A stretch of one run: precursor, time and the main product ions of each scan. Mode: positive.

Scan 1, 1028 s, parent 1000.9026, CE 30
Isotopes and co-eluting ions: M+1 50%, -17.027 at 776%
m/z = 384.3250,401.3515,105.0700,385.3287,619.1777,546.7492,311.1597,314.9634,182.0875,126.9663
INTENSITY = 100,32,17,13,10,10,9,9,9,9

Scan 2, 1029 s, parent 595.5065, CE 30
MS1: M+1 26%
m/z = 595.5135,210.0806,210.0661,69.0452,577.5099,66.8961,58.0749,246.1425,124.0824
INTENSITY = 100,98,42,32,11,9,8,8,8

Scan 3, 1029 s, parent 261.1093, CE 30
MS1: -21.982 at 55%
m/z = 261.1095,173.0804,155.0699,98.9928,154.9647
INTENSITY = 100,20,19,12,11

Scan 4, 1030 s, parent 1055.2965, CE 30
m/z = 299.0610,73.0473,239.0944,355.0691,149.0446,359.0276,221.0840,225.0424,285.0090,356.0694
INTENSITY = 100,96,74,73,73,61,60,59,48,37

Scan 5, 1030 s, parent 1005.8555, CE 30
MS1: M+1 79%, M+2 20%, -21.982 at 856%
m/z = 1005.8565,705.5892,546.1576,346.9720,326.9546,94.9496,360.4117,99.0992
INTENSITY = 100,88,6,6,5,5,5,5

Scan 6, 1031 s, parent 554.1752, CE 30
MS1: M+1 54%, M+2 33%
m/z = 210.2187,210.2335,223.0631,210.2067,355.0692,91.0578,313.1017,124.8848,109.9231,124.8907
INTENSITY = 100,34,20,18,14,12,10,9,9,8

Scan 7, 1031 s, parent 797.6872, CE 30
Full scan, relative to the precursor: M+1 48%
m/z = 97.0762
INTENSITY = 100

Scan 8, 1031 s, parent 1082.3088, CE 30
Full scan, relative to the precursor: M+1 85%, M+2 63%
m/z = 97.0763,98.0797,639.1700,571.2433,584.6520,200.8452,80.9882,171.8404,127.1569
INTENSITY = 100,15,11,10,10,10,9,9,8

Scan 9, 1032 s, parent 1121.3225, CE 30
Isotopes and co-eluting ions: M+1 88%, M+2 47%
m/z = 83.0608,210.1994,210.1867,84.0641,103.8938
INTENSITY = 100,24,13,5,3

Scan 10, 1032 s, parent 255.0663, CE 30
m/z = 255.0661,177.0079,191.0238,187.9025,123.9648,171.0141,152.9356,134.1716,82.0815,140.9503
INTENSITY = 100,81,21,10,9,8,7,7,7,7

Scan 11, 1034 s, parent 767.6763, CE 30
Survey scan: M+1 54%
m/z = 83.0608,211.9569,211.9436,386.3402,384.3251
INTENSITY = 100,8,7,5,5

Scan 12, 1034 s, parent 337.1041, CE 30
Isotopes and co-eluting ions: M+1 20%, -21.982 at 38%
m/z = 337.1029,95.0858,175.9717,77.8850,169.8634,118.9777
INTENSITY = 100,20,18,18,18,16

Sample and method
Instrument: Thermo Q Exactive HF-X Orbitrap
This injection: method: reversed phase C30, polarity switching; run type: pooled QC; chromatography: Reversed phase; Thermo Accucore C30 (150 x 2.1 mm, 2.6 µm); sample source: Plasma VLDL Fraction; material: Blood (plasma); sec fraction: QC Pool
Dataset: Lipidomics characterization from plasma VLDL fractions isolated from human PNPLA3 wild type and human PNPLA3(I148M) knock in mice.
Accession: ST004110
